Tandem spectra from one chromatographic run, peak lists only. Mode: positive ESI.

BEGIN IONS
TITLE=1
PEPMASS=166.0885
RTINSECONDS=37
77.0387 11
79.0529 3
91.0550 8
93.0690 5
94.0683 3
95.0511 13
96.0505 2
102.0467 4
103.0554 100
104.0573 7
105.0454 11
106.0460 3
118.0657 3
119.0722 3
120.0814 66
121.0832 6
END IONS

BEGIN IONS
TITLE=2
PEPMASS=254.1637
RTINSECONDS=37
70.0627 2
87.0997 3
98.0659 2
110.0703 3
120.0914 3
125.0739 7
126.0662 2
154.0701 3
165.0668 2
166.1331 5
167.1162 23
168.1214 5
190.0647 2
193.0962 3
193.2148 2
194.1282 8
195.1118 100
196.1177 18
217.9241 3
220.1125 3
234.9459 5
237.1297 2
254.1628 14
END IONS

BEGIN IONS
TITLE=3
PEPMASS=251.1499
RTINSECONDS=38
85.0420 5
110.0710 19
120.0846 6
125.0734 17
154.0701 7
166.1331 8
167.1168 15
177.0742 7
178.1366 5
187.9791 6
194.1242 5
195.1116 100
196.1050 5
206.1379 4
207.0908 4
215.0356 4
216.9372 5
223.1491 20
END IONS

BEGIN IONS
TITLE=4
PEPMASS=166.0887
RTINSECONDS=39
77.0412 12
79.0564 7
91.0540 9
92.0564 2
93.0706 6
95.0499 16
96.0511 3
102.0461 2
103.0551 100
104.0592 7
105.0451 9
118.0624 3
119.0721 4
120.0825 59
121.0869 6
END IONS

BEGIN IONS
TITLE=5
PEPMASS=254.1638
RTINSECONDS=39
98.0627 4
99.0720 2
125.0711 12
150.0769 2
154.0697 4
166.1328 3
167.1157 18
168.1156 3
185.0191 2
194.1253 3
195.1127 100
196.1147 13
254.1620 10
END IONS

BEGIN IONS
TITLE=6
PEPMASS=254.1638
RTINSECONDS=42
70.0625 2
88.0777 2
98.0604 14
125.0702 17
126.0745 2
154.0730 3
164.9599 2
167.1166 22
168.1156 3
176.9421 2
194.1300 4
195.1114 100
196.1145 24
198.9332 2
199.9163 3
234.9483 5
237.1388 2
254.1617 9
END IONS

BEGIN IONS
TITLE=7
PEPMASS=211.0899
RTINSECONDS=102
110.0635 6
114.0849 5
120.0846 5
141.0653 5
142.0587 9
155.0685 4
166.0509 3
168.0672 89
169.0665 7
181.0785 4
182.0834 9
183.0874 35
184.0972 14
196.0622 37
197.0647 9
198.0735 8
211.0859 100
END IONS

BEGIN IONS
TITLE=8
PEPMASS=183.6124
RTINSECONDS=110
69.0476 8
83.0614 11
86.0916 5
93.0479 21
95.0601 5
110.0736 100
111.0758 6
116.0748 11
151.1256 5
154.0703 5
161.1031 4
174.1055 5
END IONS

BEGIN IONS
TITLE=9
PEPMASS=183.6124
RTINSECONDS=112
69.0740 7
70.0627 7
83.0620 54
86.0959 11
93.0442 29
94.0486 9
110.0717 100
111.0757 8
116.0678 9
155.1242 9
156.0708 7
162.0996 6
END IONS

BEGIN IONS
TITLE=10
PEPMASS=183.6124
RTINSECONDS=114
69.0421 5
70.0654 7
81.0448 10
82.0535 6
83.0611 21
93.0443 22
94.0434 16
95.0618 9
110.0717 100
111.0796 6
115.0877 6
117.0723 7
156.0621 7
157.0829 7
166.0590 7
178.1228 5
END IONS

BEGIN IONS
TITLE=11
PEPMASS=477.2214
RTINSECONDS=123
70.0680 6
74.0611 9
102.0505 7
150.0562 26
151.0658 32
157.0925 30
168.0687 18
176.0430 9
183.1483 7
197.1237 13
199.0767 6
209.0859 10
210.1287 8
214.0520 51
217.1009 7
221.0970 11
229.1531 100
230.1575 21
235.0668 6
237.1216 26
249.0908 16
263.0619 18
271.1089 6
281.0771 8
288.0097 8
331.1618 8
378.1244 42
431.1949 6
END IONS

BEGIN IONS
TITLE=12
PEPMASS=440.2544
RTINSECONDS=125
86.0987 29
116.0682 19
125.0714 28
167.0776 18
171.0763 18
181.1006 25
183.0826 12
183.1479 46
184.1070 22
195.0826 17
196.0618 57
200.1372 17
201.1264 13
203.1018 13
211.1449 66
212.1014 100
213.0973 21
227.1053 15
229.1558 38
230.1236 24
231.1123 15
234.0772 15
246.1058 13
249.0645 14
286.1631 15
309.1462 17
326.1954 28
327.1680 27
END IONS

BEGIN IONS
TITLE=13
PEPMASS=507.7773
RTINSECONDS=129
110.0675 44
126.0518 21
155.0950 28
181.0940 17
191.0831 36
207.1232 19
208.1075 16
209.1007 17
213.1301 19
215.1475 20
217.1172 90
218.1128 31
237.1196 40
263.1326 24
266.1325 46
279.1330 25
287.1555 17
314.1721 100
315.1800 23
328.1852 49
345.1674 30
346.1522 32
348.2180 16
363.1776 43
446.2151 17
448.2661 20
474.2118 72
477.2630 17
END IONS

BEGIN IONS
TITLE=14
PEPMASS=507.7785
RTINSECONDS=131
110.0731 26
155.0903 25
181.0958 15
183.1502 10
208.1102 20
209.0949 21
217.1181 100
218.1191 12
235.1171 17
237.1143 9
246.1248 15
266.1246 46
272.1367 10
286.1435 12
295.1470 9
296.1559 22
314.1704 66
315.1758 13
318.1538 12
327.1620 27
328.1924 20
345.1736 31
346.1509 42
347.1511 10
363.1747 58
473.2236 10
474.2103 45
491.2328 20
END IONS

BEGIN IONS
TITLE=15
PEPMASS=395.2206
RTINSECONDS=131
70.0682 25
110.0735 54
116.0745 7
120.0566 6
129.0970 8
147.0537 7
155.0947 55
165.0831 8
176.0842 14
181.1291 7
183.1494 14
199.1045 13
208.1035 13
211.1426 10
214.1391 7
217.1177 30
218.1216 9
249.1014 25
266.1269 100
267.1182 10
290.1229 7
294.0664 6
296.1669 7
315.2122 8
328.1365 15
345.1805 8
363.1799 16
393.2064 6
END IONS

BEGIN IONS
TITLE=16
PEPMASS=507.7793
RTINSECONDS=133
70.0677 18
110.0709 20
155.0929 23
180.1083 10
181.0969 18
191.0825 24
195.1166 8
208.1071 12
217.1176 100
218.1196 12
235.1166 15
237.1189 24
246.1234 10
249.0996 10
266.1231 42
267.1351 11
286.1362 8
300.1482 9
314.1703 76
315.1709 11
322.1779 8
345.1668 14
346.1533 21
363.1792 34
473.2245 19
474.2127 24
475.2109 8
491.2358 10
END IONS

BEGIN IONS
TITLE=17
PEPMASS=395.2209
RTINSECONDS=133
70.0651 17
110.0722 88
155.0902 57
156.0836 16
182.1047 14
183.1487 19
184.1533 11
199.1057 16
200.1419 10
208.1191 13
211.1415 14
217.1176 64
218.1184 16
221.1041 32
227.0985 10
238.1288 11
248.1020 14
249.1025 56
250.1416 11
266.1218 100
267.1248 37
297.1616 14
314.1640 11
322.1805 15
339.2082 14
346.1510 12
347.1721 11
363.1839 12
END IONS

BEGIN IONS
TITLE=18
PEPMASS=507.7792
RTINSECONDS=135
70.0658 11
110.0721 39
155.0942 24
180.1135 10
181.0959 13
191.0788 23
195.1139 11
208.1052 18
209.0910 9
213.1258 11
217.1190 100
218.1205 9
223.1181 10
235.1197 17
237.1140 11
249.1008 11
266.1255 49
300.1437 10
314.1707 78
315.1728 9
345.1631 20
346.1524 24
363.1761 42
364.1748 11
446.2137 20
473.2264 17
474.2082 20
492.2296 10
END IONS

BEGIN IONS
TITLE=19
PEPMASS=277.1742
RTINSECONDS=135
70.0681 69
72.0862 8
84.0484 12
86.0970 32
98.0580 9
104.0431 8
110.0701 8
129.1011 9
130.0513 18
136.0758 13
137.0757 8
142.1117 19
147.0752 32
151.1218 9
169.1344 67
170.1346 25
183.1490 100
185.1580 11
197.1293 15
208.0271 12
211.1434 57
212.1442 15
214.1575 9
227.1042 41
244.1296 31
253.1141 8
259.8513 9
264.2018 16
END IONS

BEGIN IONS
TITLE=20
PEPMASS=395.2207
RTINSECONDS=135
83.0611 16
110.0717 45
113.0726 14
120.0800 15
123.0500 16
155.0919 100
156.0911 13
167.0955 12
168.0939 16
183.1509 27
184.1484 13
195.1151 14
211.1405 28
217.1183 41
221.1037 15
229.1548 43
235.1450 12
238.1234 15
246.1153 12
248.1093 14
249.0986 56
266.1226 69
267.1247 32
276.1591 14
314.1716 17
322.1642 13
328.1409 14
345.1664 26
END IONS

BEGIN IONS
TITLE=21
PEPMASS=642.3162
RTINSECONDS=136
70.0679 11
102.0568 6
167.0782 6
168.0939 7
184.1100 13
196.0600 9
203.0689 9
211.1427 7
212.1016 100
213.1025 7
215.1511 7
226.1171 12
229.1510 8
230.1173 7
244.1348 10
264.1309 6
301.1363 7
310.1364 9
314.1684 14
316.1405 9
327.1612 38
328.1847 10
331.1593 15
406.1338 6
419.1983 7
439.1227 7
563.1974 7
583.9729 7
END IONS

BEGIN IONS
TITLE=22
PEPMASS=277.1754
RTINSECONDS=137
70.0678 39
84.0442 33
86.0955 42
87.0926 5
98.0607 32
100.0808 7
115.0884 30
126.0543 9
130.0525 22
147.0736 21
151.1229 10
168.1600 5
169.1349 30
181.1313 18
183.1483 100
194.1325 11
197.1275 19
199.1063 5
204.0746 5
208.1467 5
211.1412 40
212.1405 7
213.1105 8
227.1010 33
241.1591 10
244.1273 37
245.1264 5
264.1951 5
END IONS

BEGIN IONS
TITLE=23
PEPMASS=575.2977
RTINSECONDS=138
70.0679 9
98.0660 8
120.0786 36
126.0517 9
183.1476 8
198.1189 12
211.1445 10
213.1236 10
216.0995 9
217.1316 100
218.1279 7
226.1201 29
231.1216 8
244.1285 16
245.1265 46
246.1302 7
304.1996 7
314.1361 8
323.1726 15
331.1600 56
332.1561 14
342.1783 10
350.1909 7
428.2084 81
429.2197 32
447.2546 14
470.2270 9
530.3107 8
END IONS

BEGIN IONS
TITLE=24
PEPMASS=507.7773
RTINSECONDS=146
70.0681 21
101.0709 15
110.0725 14
156.0888 12
181.0949 29
182.0990 12
195.1173 12
198.1275 13
217.1192 100
218.1205 14
228.0605 11
237.1335 13
246.1262 20
266.1235 41
286.1319 13
300.1486 14
312.1929 13
314.1716 77
315.1775 16
317.1734 15
328.1574 23
328.6961 17
345.1707 26
346.1576 17
363.1750 31
474.2135 30
475.2143 18
491.2388 24
END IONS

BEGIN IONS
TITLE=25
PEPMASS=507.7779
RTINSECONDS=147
70.0668 23
110.0701 43
120.0826 10
155.0985 9
181.0913 12
191.0820 14
195.1117 12
197.1289 10
208.1087 12
209.0936 10
213.1203 8
217.1188 100
218.1230 13
255.1226 10
266.1260 31
272.1489 19
286.1251 15
314.1752 40
328.1576 11
345.1657 11
346.1578 23
363.1745 35
391.2251 8
413.2299 9
446.2224 10
473.2273 9
474.2104 27
491.2437 8
END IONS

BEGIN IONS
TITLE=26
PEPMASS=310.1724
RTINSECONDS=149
70.0663 41
84.0836 13
87.0283 6
104.0566 12
120.0823 19
121.0878 10
129.1025 12
130.0865 18
141.0653 5
147.1131 48
152.0827 6
158.0752 5
181.0945 10
199.1154 6
203.1198 6
207.0907 5
215.1063 5
217.1329 39
218.1356 6
226.1515 31
227.1404 6
228.0987 4
244.1673 100
245.1614 20
264.1021 5
290.1337 6
300.1770 14
301.1768 6
END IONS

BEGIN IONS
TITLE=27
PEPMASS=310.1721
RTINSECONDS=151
70.0684 45
71.0692 4
84.0809 19
85.0655 4
104.0544 33
105.0534 4
120.0827 26
126.0805 4
129.1010 8
130.0868 19
131.0963 5
147.1122 57
149.1027 4
153.1029 6
154.1080 4
170.0999 4
176.1041 5
181.0965 14
209.1266 12
217.1319 57
218.1393 10
226.1513 25
227.1390 5
244.1648 100
245.1346 10
268.1679 4
298.3338 4
300.1699 27
END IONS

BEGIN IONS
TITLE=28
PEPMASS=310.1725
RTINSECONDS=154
68.0554 3
70.0670 55
84.0819 20
85.0845 3
104.0529 17
115.0947 5
120.0816 39
121.0806 5
125.0735 11
129.1035 6
130.0893 26
131.0962 3
147.1125 40
166.0919 3
173.1057 4
181.1012 5
200.1240 3
209.1234 4
217.1339 55
218.1350 10
226.1554 20
227.1374 14
244.1658 100
245.1465 12
246.1379 4
263.1396 6
300.1718 18
301.1712 7
END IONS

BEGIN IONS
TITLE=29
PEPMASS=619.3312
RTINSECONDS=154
70.0701 11
117.1344 8
120.0833 17
121.0854 9
130.0838 12
147.1191 8
181.1047 8
195.0732 12
201.1083 21
202.1088 9
217.1319 100
218.1342 10
226.1543 21
227.1410 8
229.1036 33
244.1669 68
245.1386 18
259.0761 16
328.1398 8
358.1588 22
359.1625 8
376.1691 49
377.1773 10
391.2332 24
392.2439 13
473.2207 8
488.2905 15
619.3276 31
END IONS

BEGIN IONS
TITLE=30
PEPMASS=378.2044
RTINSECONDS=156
70.0686 18
86.0979 27
87.0570 28
120.0797 15
139.0931 13
157.0603 42
167.0814 88
175.0672 55
183.1493 17
184.1083 15
185.0995 17
195.0723 22
196.0602 36
201.1269 38
203.0669 45
212.1022 100
229.1551 75
230.1564 19
233.1029 15
239.1400 17
255.0624 19
263.1542 14
267.1281 14
270.1338 15
282.1123 13
309.1441 37
310.1422 17
325.1609 13
END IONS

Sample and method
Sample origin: Pseudomonas aeruginosa
MS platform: microTOF LC
Preparation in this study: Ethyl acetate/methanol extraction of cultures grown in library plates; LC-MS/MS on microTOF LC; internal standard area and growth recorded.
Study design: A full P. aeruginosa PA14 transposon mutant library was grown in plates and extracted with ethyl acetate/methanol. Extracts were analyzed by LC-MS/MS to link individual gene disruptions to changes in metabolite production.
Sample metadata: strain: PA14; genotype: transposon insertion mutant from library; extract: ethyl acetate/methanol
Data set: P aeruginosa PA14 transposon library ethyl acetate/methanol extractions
